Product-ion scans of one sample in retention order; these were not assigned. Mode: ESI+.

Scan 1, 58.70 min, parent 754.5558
m_z = np.array([119.0841, 203.1766, 294.3120, 295.3154, 361.2690, 362.2723, 363.2753, 392.2871, 393.2905, 394.2935])
I = np.array([21, 20, 19, 24, 58, 100, 58, 25, 40, 19])

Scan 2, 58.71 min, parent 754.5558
m_z = np.array([361.3371, 362.2625, 363.2821, 392.2931, 393.2838, 394.2948, 613.5927, 695.6163, 735.5557, 736.5854])
I = np.array([18, 28, 13, 78, 100, 46, 14, 4, 19, 28])

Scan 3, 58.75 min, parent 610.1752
m_z = np.array([149.0428, 221.0812, 239.0916, 281.0474, 285.0059, 299.0577, 355.0652, 400.9790, 415.0313, 418.9894])
I = np.array([17, 30, 12, 15, 27, 18, 100, 12, 10, 7])

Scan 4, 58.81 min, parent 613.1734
m_z = np.array([149.0426, 221.0809, 222.0817, 285.0054, 286.0059, 287.0027, 355.0644, 356.0655, 357.0626, 358.0629])
I = np.array([46, 39, 27, 34, 34, 41, 37, 81, 88, 100])

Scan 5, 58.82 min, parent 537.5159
m_z = np.array([95.0843, 97.1001, 109.0998, 123.1149, 137.1304, 239.2327, 257.2436, 282.2749, 297.2738, 299.0574])
I = np.array([100, 26, 63, 22, 10, 12, 9, 68, 12, 9])

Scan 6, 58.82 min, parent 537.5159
m_z = np.array([125.1651, 141.1213, 183.1149, 225.2162, 263.1275, 281.3026])
I = np.array([4, 21, 20, 25, 8, 100])

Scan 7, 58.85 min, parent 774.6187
m_z = np.array([183.9905, 184.9838, 186.0882, 414.3086, 481.3476, 633.6140, 651.6743, 731.5508])
I = np.array([100, 26, 8, 7, 4, 7, 5, 60])

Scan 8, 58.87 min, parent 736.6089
m_z = np.array([184.1367, 296.2749, 405.3424, 566.7726, 590.5575, 591.8015, 611.6752, 612.6538, 613.5496])
I = np.array([10, 8, 5, 8, 83, 9, 35, 100, 7])

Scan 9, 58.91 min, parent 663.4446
m_z = np.array([551.3253, 607.4143])
I = np.array([16, 100])

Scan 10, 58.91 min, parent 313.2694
m_z = np.array([95.0844, 97.1001, 103.0742, 109.0999, 111.1155, 123.1153, 137.1307, 239.2337, 257.2440, 313.2696])
I = np.array([12, 4, 2, 8, 1, 4, 2, 4, 12, 100])

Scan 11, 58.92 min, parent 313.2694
m_z = np.array([81.0448, 85.0736, 109.0989, 123.1613, 125.1556, 137.1501, 151.1737, 221.2224, 239.1598, 257.2324])
I = np.array([19, 6, 25, 22, 7, 14, 11, 14, 95, 100])

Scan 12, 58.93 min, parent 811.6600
m_z = np.array([184.0504, 627.5824, 628.5673, 723.9078, 751.0026, 752.6245, 753.6176, 754.8594, 793.8005])
I = np.array([50, 5, 17, 4, 4, 100, 5, 5, 11])

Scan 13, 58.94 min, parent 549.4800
m_z = np.array([95.0844, 97.1000, 109.0998, 121.0995, 123.1153, 252.2652, 264.2649, 265.2681, 282.2751, 549.4800])
I = np.array([31, 13, 20, 12, 12, 12, 100, 53, 21, 63])

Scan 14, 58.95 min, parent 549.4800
m_z = np.array([153.0794, 237.0961, 264.3224, 265.1817, 278.2335, 519.6704, 530.5342, 531.5742, 532.3004])
I = np.array([4, 5, 64, 40, 10, 32, 7, 100, 16])

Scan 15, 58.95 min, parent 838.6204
m_z = np.array([183.9776, 427.3662, 480.1588, 554.4675, 556.5216, 646.8872, 658.7391, 676.9581, 803.4050, 820.9891])
I = np.array([100, 6, 7, 5, 8, 14, 28, 20, 6, 8])

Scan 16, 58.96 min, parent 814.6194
m_z = np.array([184.0224, 349.1027, 691.5750, 712.7323, 755.7318, 771.8007, 785.3119, 801.7324])
I = np.array([100, 5, 20, 4, 9, 8, 4, 3])

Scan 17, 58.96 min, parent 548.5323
m_z = np.array([252.2651, 264.2648, 282.2751, 548.5319])
I = np.array([11, 100, 19, 6])

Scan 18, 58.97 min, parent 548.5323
m_z = np.array([135.1191, 209.0745, 219.2807, 239.7358, 252.3179, 264.3177, 265.2293, 369.2271, 530.6700, 531.5814])
I = np.array([29, 15, 58, 12, 19, 76, 100, 18, 43, 25])

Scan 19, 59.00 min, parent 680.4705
m_z = np.array([256.0833, 311.3660, 339.2219, 504.5424, 603.5002, 620.5391, 638.1177, 662.5419, 663.4238, 665.6656])
I = np.array([16, 14, 22, 23, 18, 100, 32, 23, 45, 21])

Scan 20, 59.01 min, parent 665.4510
m_z = np.array([184.0714, 439.1964, 440.1999, 441.2033, 495.2587, 496.2627, 497.2657, 552.3236, 553.3275, 609.3894])
I = np.array([5, 6, 19, 11, 11, 72, 100, 29, 57, 13])

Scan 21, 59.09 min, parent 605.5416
m_z = np.array([95.0845, 97.1001, 109.0999, 111.1155, 121.0997, 123.1154, 135.1151, 149.1306, 265.2493, 605.5426])
I = np.array([43, 23, 30, 13, 18, 15, 18, 9, 19, 100])

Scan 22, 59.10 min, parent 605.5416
m_z = np.array([135.0480, 163.1496, 177.1154, 247.2239, 249.2321, 265.1960, 266.2414, 267.1974, 321.2278, 531.5299])
I = np.array([8, 7, 5, 17, 9, 100, 5, 43, 21, 19])

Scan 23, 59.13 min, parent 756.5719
m_z = np.array([146.9800, 184.0709, 551.5328, 573.5222, 614.5463, 615.5546, 697.5047, 756.5813])
I = np.array([11, 100, 16, 4, 6, 46, 48, 15])

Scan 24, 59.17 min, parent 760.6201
m_z = np.array([184.0793, 184.7789, 198.2325, 496.5798, 613.8698, 614.6764, 636.7177, 637.8531])
I = np.array([100, 4, 4, 4, 5, 5, 32, 6])

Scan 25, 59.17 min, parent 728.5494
m_z = np.array([95.0844, 97.1000, 109.0998, 121.0996, 135.1150, 294.3117, 337.2693, 339.2846, 365.3003, 392.2871])
I = np.array([35, 14, 24, 16, 12, 29, 100, 49, 25, 17])

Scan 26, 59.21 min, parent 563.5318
m_z = np.array([135.0596, 155.1477, 163.2048, 191.1734, 205.1385, 207.1637, 225.2163, 281.3169, 289.3308, 307.2695])
I = np.array([13, 8, 9, 10, 8, 6, 6, 16, 54, 100])

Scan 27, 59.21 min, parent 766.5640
m_z = np.array([95.0844, 107.0843, 121.0996, 146.9798, 184.0708, 280.2964, 378.2720, 389.3000, 406.3031, 707.4880])
I = np.array([6, 5, 6, 5, 63, 12, 19, 100, 6, 5])

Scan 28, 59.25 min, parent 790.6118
m_z = np.array([184.0591, 185.0400, 186.0533, 605.6171])
I = np.array([100, 30, 11, 3])

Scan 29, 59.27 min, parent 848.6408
m_z = np.array([184.0148, 707.5354, 764.5460, 789.7473])
I = np.array([100, 4, 3, 22])

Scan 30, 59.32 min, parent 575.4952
m_z = np.array([93.0688, 95.0845, 97.1001, 107.0843, 109.0999, 111.1156, 121.0997, 123.1154, 135.1151, 149.1306])
I = np.array([34, 100, 50, 30, 55, 16, 69, 24, 64, 26])

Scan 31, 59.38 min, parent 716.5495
m_z = np.array([184.0706, 313.2693, 325.2694, 339.2846, 353.3004, 364.2563, 367.3156, 378.2715])
I = np.array([25, 7, 3, 100, 61, 10, 5, 18])

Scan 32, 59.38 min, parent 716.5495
m_z = np.array([183.9625, 262.1811, 295.1157, 331.1819, 377.4615, 451.3534, 673.5725, 694.3273, 697.4602, 698.8253])
I = np.array([22, 25, 13, 23, 48, 34, 31, 39, 40, 100])

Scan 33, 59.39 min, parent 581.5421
m_z = np.array([327.3480, 339.4016, 457.3710, 510.1364, 525.2486, 526.2950, 554.4411, 563.5579, 564.5415])
I = np.array([10, 13, 5, 4, 100, 26, 10, 42, 20])

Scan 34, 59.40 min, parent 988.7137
m_z = np.array([317.2579, 363.1152, 500.4722, 643.5217, 650.4647, 846.7214, 915.2557, 932.5685, 959.1422, 970.4972])
I = np.array([21, 40, 100, 25, 32, 52, 26, 73, 21, 46])

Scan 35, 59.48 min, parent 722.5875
m_z = np.array([184.0706, 185.0742, 186.0749])
I = np.array([100, 24, 11])

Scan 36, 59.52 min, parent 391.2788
m_z = np.array([95.1190, 149.1076, 231.2007, 293.1560, 298.6721, 335.2655, 355.7526])
I = np.array([20, 100, 32, 60, 31, 73, 33])

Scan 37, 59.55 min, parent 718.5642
m_z = np.array([184.0321, 215.1014, 351.3187, 397.1973, 453.3387, 478.3896, 565.4574, 659.7086, 663.4752, 699.6975])
I = np.array([100, 9, 11, 7, 18, 12, 25, 13, 17, 21])

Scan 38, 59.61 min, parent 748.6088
m_z = np.array([184.0613, 185.0277, 186.0198, 605.6132, 606.6280, 607.6116])
I = np.array([69, 18, 7, 8, 12, 100])

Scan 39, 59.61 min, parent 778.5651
m_z = np.array([91.0530, 93.0687, 95.0843, 105.0684, 119.0841, 133.0992, 184.0705, 294.3112, 387.2841, 392.2867])
I = np.array([7, 6, 7, 6, 7, 6, 13, 18, 100, 25])

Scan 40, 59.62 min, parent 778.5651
m_z = np.array([294.3101, 387.3094, 390.2892, 392.2708, 418.4335, 760.6781])
I = np.array([6, 32, 5, 100, 8, 27])

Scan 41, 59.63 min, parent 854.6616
m_z = np.array([184.0808, 489.2539, 570.4128, 573.4112, 671.4946, 680.4169, 757.0133, 795.6335, 796.9110, 836.7703])
I = np.array([10, 9, 7, 10, 25, 9, 12, 100, 7, 10])

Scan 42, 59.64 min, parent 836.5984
m_z = np.array([146.9798, 184.0707, 467.2467, 631.5569, 653.5383, 777.5293, 836.6026])
I = np.array([91, 100, 4, 40, 73, 19, 7])

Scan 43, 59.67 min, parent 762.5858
m_z = np.array([184.0724, 185.0388, 506.2694, 616.6648, 636.5976, 638.7939, 692.1400, 753.3369])
I = np.array([100, 19, 8, 4, 4, 3, 6, 6])

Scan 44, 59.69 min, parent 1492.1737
m_z = np.array([605.5522, 720.5978, 734.6622, 745.8298, 746.6635, 747.6823, 760.7203, 772.6333, 773.6249, 929.7373])
I = np.array([10, 27, 9, 8, 100, 9, 16, 33, 5, 8])

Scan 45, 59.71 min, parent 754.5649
m_z = np.array([95.0844, 109.0998, 121.0995, 135.1150, 294.3116, 363.2845, 364.2562, 365.3007, 391.3154, 392.2871])
I = np.array([10, 6, 6, 5, 9, 100, 8, 5, 52, 18])

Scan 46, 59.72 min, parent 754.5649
m_z = np.array([363.3380, 364.2710, 390.3025, 391.3977, 392.3153, 393.3449, 613.5907, 736.6349])
I = np.array([33, 48, 6, 22, 100, 5, 40, 21])

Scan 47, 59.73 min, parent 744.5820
m_z = np.array([183.9805, 504.4331, 603.6058, 684.5359, 685.5743])
I = np.array([100, 6, 7, 11, 10])

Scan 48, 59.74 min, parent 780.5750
m_z = np.array([95.0843, 146.9797, 184.0707, 293.2800, 387.2839, 388.2874, 389.2907, 391.3150, 393.2895, 721.5057])
I = np.array([22, 100, 83, 17, 22, 51, 28, 34, 15, 35])

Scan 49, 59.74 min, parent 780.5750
m_z = np.array([393.2107, 480.2226, 597.6696, 612.5391, 655.6826, 656.5858, 657.7819, 721.5674, 723.3041])
I = np.array([10, 9, 8, 18, 11, 14, 8, 100, 11])

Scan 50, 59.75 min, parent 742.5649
m_z = np.array([146.9797, 184.0707, 339.2848, 353.3005, 367.3156, 390.2719, 404.2869, 537.5165, 683.4888, 742.5613])
I = np.array([13, 67, 100, 83, 7, 15, 19, 20, 53, 16])

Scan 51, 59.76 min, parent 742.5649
m_z = np.array([184.1473, 349.1880, 404.4164, 657.8721, 682.9635, 683.6957, 723.5830])
I = np.array([15, 3, 8, 5, 42, 100, 10])

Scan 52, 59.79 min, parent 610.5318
m_z = np.array([149.0428, 221.0814, 239.0914, 266.9946, 281.0472, 283.2599, 285.0058, 299.0570, 355.0648, 400.9780])
I = np.array([25, 35, 13, 8, 17, 23, 45, 24, 100, 19])

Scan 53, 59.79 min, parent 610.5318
m_z = np.array([221.0841, 281.0813, 283.3513, 337.4121, 355.0770, 356.0867, 575.5516, 578.1921, 592.7275, 593.9964])
I = np.array([6, 5, 12, 4, 100, 63, 35, 5, 5, 6])

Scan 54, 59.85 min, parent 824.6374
m_z = np.array([184.0291, 185.0222, 186.0274, 639.6967, 641.6646, 681.8007, 682.7587, 683.6284, 765.6550])
I = np.array([100, 25, 7, 6, 3, 6, 7, 64, 7])

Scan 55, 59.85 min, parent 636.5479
m_z = np.array([276.2261, 283.3475, 337.2216, 340.1900, 438.4939, 467.4832, 591.8074, 601.6561, 618.6821, 619.4747])
I = np.array([13, 100, 16, 13, 12, 13, 16, 14, 69, 36])

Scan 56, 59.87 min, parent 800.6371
m_z = np.array([184.0558, 414.3437, 659.6356, 677.6234, 757.5710])
I = np.array([15, 12, 17, 7, 100])

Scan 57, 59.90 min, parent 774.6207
m_z = np.array([184.0139, 184.9931, 186.0664, 650.6575, 731.6481])
I = np.array([100, 27, 7, 5, 12])

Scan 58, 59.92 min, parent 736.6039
m_z = np.array([184.1203, 184.9999, 185.8323, 325.2718, 392.3340, 589.7888, 590.7100, 611.5483, 612.7721, 680.3960])
I = np.array([51, 34, 9, 4, 7, 23, 55, 25, 100, 7])

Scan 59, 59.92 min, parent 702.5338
m_z = np.array([178.9035, 265.1794, 377.3739, 379.3732, 392.1335, 494.8097])
I = np.array([72, 34, 100, 47, 75, 20])

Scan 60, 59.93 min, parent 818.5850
m_z = np.array([184.0688, 677.6458, 759.6028, 775.6550])
I = np.array([6, 10, 100, 15])

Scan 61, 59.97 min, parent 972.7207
m_z = np.array([629.6533, 630.6847, 632.7351, 647.7571, 648.6991, 754.5895, 810.0568, 810.7209, 954.8075, 955.4760])
I = np.array([21, 100, 9, 17, 66, 9, 23, 26, 70, 9])

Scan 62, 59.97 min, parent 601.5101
m_z = np.array([95.0844, 97.1000, 109.0998, 121.0996, 123.1153, 135.1150, 149.1305, 263.2335, 545.4848, 601.5107])
I = np.array([58, 18, 39, 28, 22, 21, 13, 18, 17, 100])

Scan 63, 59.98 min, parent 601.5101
m_z = np.array([263.2512, 265.2329, 319.2746, 321.3352, 339.3644, 509.5510, 527.5173, 545.5237, 546.4943, 583.5898])
I = np.array([57, 33, 79, 32, 38, 35, 90, 100, 22, 28])

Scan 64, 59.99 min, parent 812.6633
m_z = np.array([183.9163, 184.8501, 628.6203, 629.7314, 752.5585, 753.5972, 754.5448, 763.3225, 769.5387, 794.9619])
I = np.array([37, 6, 10, 13, 9, 100, 7, 8, 9, 9])

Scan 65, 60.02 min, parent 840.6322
m_z = np.array([184.1040, 393.3813, 528.2699, 541.3401, 544.4485, 556.6967, 717.6766, 781.4358, 795.0865, 797.6997])
I = np.array([100, 20, 11, 10, 8, 8, 15, 24, 9, 9])

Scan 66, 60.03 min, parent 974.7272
m_z = np.array([490.5126, 630.7820, 632.7031, 690.8822, 691.8325, 812.6730, 851.6063, 915.8225, 931.8135, 956.8560])
I = np.array([9, 8, 16, 8, 11, 14, 17, 8, 8, 100])

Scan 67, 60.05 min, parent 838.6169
m_z = np.array([184.0053, 391.2922, 513.3710, 514.2712, 526.2840, 527.3298, 654.5325, 655.6886, 778.5813, 779.6274])
I = np.array([54, 4, 11, 9, 7, 4, 5, 15, 11, 100])

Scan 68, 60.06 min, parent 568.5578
m_z = np.array([95.0844, 109.0998, 254.2805, 266.2805, 284.2909, 302.3011, 532.5378, 550.5481])
I = np.array([5, 4, 3, 33, 89, 9, 8, 100])

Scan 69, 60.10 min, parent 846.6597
m_z = np.array([184.0297, 508.4371, 549.7286, 639.6978, 705.6931, 723.4310, 786.4780, 787.6903, 803.5734, 844.3955])
I = np.array([8, 8, 9, 14, 14, 8, 21, 100, 10, 9])

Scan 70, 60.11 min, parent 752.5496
m_z = np.array([185.1407, 392.3600, 605.7462, 627.6594, 628.6895, 653.7820, 654.5627, 670.5177, 708.4468, 733.7036])
I = np.array([7, 9, 11, 100, 45, 6, 6, 9, 13, 6])

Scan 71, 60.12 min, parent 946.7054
m_z = np.array([492.6526, 493.5800, 604.7742, 622.8610, 639.6812, 641.5594, 806.6532, 817.5602, 886.6851, 928.9069])
I = np.array([25, 27, 35, 27, 32, 38, 30, 19, 59, 100])

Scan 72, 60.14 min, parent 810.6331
m_z = np.array([146.9798, 184.0708, 605.5425, 627.5233, 751.5148])
I = np.array([15, 100, 6, 11, 3])

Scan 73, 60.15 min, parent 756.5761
m_z = np.array([146.9798, 184.0707, 363.2847, 364.2880, 365.2911, 551.5329, 573.5200, 615.5619, 697.5047, 756.5776])
I = np.array([27, 78, 12, 19, 10, 39, 10, 11, 100, 30])

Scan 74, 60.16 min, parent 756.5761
m_z = np.array([489.2729, 611.6811, 633.5399, 635.1038, 658.7531, 659.6677, 697.5492, 699.6088, 710.5950, 748.6619])
I = np.array([4, 7, 46, 4, 4, 19, 100, 8, 4, 6])

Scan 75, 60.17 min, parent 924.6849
m_z = np.array([399.3662, 464.2815, 492.4846, 613.3696, 617.8501, 696.4631, 733.2231, 864.6390, 865.7410, 906.4199])
I = np.array([20, 25, 24, 25, 17, 18, 25, 100, 65, 48])

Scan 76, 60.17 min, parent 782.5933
m_z = np.array([146.9798, 184.0708, 418.3349, 577.5504, 599.4695, 599.5439, 723.5214, 782.5940])
I = np.array([33, 75, 3, 32, 7, 10, 100, 33])

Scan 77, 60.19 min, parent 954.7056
m_z = np.array([252.2653, 264.2650, 282.2753, 612.5992, 614.6146, 630.6096])
I = np.array([15, 100, 14, 4, 7, 6])

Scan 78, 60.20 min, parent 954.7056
m_z = np.array([264.2057, 600.7394, 612.6380, 614.6439, 630.6481, 792.6942])
I = np.array([44, 7, 100, 17, 93, 9])

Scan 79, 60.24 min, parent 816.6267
m_z = np.array([183.9767, 185.0084, 186.0596, 631.7795, 757.7321, 773.5358])
I = np.array([100, 25, 4, 4, 39, 4])

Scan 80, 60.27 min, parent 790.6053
m_z = np.array([184.0144, 184.9823, 186.0190, 605.7004, 731.5908, 747.4430])
I = np.array([100, 22, 11, 26, 5, 5])

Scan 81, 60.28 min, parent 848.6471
m_z = np.array([183.9639, 510.3412, 635.4760, 707.5486, 788.9834, 789.6508, 790.8796, 826.3234])
I = np.array([100, 3, 4, 20, 8, 18, 4, 7])

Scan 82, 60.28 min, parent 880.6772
m_z = np.array([490.5991, 577.6323, 599.6345, 697.6472, 699.1985, 794.3705, 819.8403, 820.7090, 821.7178, 823.0914])
I = np.array([16, 9, 7, 10, 8, 7, 7, 17, 100, 7])

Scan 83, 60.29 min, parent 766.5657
m_z = np.array([184.1281, 406.3291, 483.4315, 586.7009, 625.5951, 642.6917, 668.6271, 707.6533, 748.5868, 753.3203])
I = np.array([14, 17, 6, 17, 13, 13, 20, 100, 10, 6])

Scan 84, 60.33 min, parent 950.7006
m_z = np.array([488.5167, 490.4060, 492.4648, 596.3694, 768.7769, 827.7313, 890.9331, 931.9982, 932.8783, 933.7635])
I = np.array([37, 34, 69, 33, 89, 100, 32, 36, 83, 45])

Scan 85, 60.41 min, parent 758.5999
m_z = np.array([184.0877, 365.3164, 504.5240, 612.6735, 613.5753, 634.6092, 635.5728, 636.5057, 659.5558, 699.6565])
I = np.array([100, 4, 4, 4, 5, 17, 33, 3, 4, 8])

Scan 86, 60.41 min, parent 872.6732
m_z = np.array([184.0937, 464.5355, 490.4772, 492.5713, 689.6204, 731.7258, 812.6869, 813.7324, 829.6475, 854.9399])
I = np.array([12, 24, 18, 12, 8, 23, 22, 100, 9, 8])

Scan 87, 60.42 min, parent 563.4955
m_z = np.array([95.0844, 97.1000, 109.0998, 111.1155, 121.0996, 123.1153, 135.1150, 264.2648, 278.2805, 563.4947])
I = np.array([78, 35, 53, 19, 32, 26, 31, 27, 17, 100])

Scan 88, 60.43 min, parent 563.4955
m_z = np.array([137.1029, 165.1621, 193.0854, 239.2558, 251.1209, 307.3461, 451.6802, 477.3352, 489.5449, 521.4106])
I = np.array([31, 31, 28, 36, 100, 75, 28, 60, 46, 37])

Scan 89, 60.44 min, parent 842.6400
m_z = np.array([184.0625, 185.0636, 464.3658, 718.7914, 719.5865, 783.7032, 787.5619, 813.7703, 823.9635, 829.3550])
I = np.array([68, 28, 10, 7, 16, 100, 8, 7, 6, 7])

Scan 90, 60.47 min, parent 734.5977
m_z = np.array([183.9784, 185.1124, 551.7312, 589.6783, 611.6880])
I = np.array([100, 8, 4, 15, 14])

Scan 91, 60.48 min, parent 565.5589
m_z = np.array([95.0844, 281.2917, 282.2754, 299.3019, 309.3225, 310.3062, 327.3326, 565.5529])
I = np.array([3, 29, 99, 47, 28, 100, 48, 4])

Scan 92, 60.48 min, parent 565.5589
m_z = np.array([281.2927, 282.3294, 283.2538, 300.2603, 309.3618, 310.2371, 327.4051, 547.6767, 548.6107, 551.7261])
I = np.array([93, 14, 5, 3, 100, 20, 54, 9, 8, 5])

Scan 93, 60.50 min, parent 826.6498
m_z = np.array([183.9795, 184.9918, 186.0017, 641.7522, 643.5814, 685.7213, 728.7671, 767.5439])
I = np.array([100, 18, 8, 15, 5, 7, 3, 47])

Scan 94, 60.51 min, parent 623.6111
m_z = np.array([272.3016, 293.2904, 339.2918, 369.2934, 525.5612, 535.3873, 565.8632, 567.4489, 605.6392, 606.4280])
I = np.array([9, 9, 13, 9, 10, 14, 33, 47, 100, 18])

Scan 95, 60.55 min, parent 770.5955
m_z = np.array([184.0281, 502.4246, 504.3930, 508.5193, 629.7449, 710.7407, 711.6036])
I = np.array([100, 7, 12, 5, 11, 10, 45])

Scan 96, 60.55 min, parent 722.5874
m_z = np.array([184.0707, 185.0742, 186.0750, 722.5876])
I = np.array([100, 23, 10, 3])

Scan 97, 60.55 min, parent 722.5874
m_z = np.array([184.0214, 185.0616, 380.3925, 437.3189, 479.4975, 483.5474, 577.6951, 599.6183, 601.5453, 703.6387])
I = np.array([100, 39, 5, 7, 15, 8, 44, 35, 6, 11])

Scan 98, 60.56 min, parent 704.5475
m_z = np.array([95.0844, 109.0998, 184.0708, 185.0743, 239.2334, 257.2441, 294.3117, 313.2695, 341.3006, 392.2873])
I = np.array([4, 3, 33, 3, 3, 6, 10, 100, 7, 15])

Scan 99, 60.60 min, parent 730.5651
m_z = np.array([95.0844, 97.1000, 109.0998, 184.0707, 266.2804, 293.2797, 339.2846, 364.2565, 367.3156, 392.2871])
I = np.array([4, 3, 3, 9, 7, 4, 40, 15, 100, 7])

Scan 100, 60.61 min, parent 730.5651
m_z = np.array([184.0278, 241.1931, 529.2794, 530.4596, 607.7806, 626.8002, 670.3148, 671.4618, 686.6859, 713.4829])
I = np.array([56, 41, 69, 37, 57, 92, 85, 67, 100, 85])

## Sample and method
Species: Homo sapiens
MS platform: LTQ Orbitrap Velos
This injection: strain: Calu-3; extract: MPLEx chloroform/methanol, organic phase (lipids); time: 7 h; treatment: pandemic H1N1 influenza virus (Cal04); method: lipidomics LC-MS/MS, positive mode, C18 column, LTQ Orbitrap Velos; material: cultured lung cells, lipid extract
Data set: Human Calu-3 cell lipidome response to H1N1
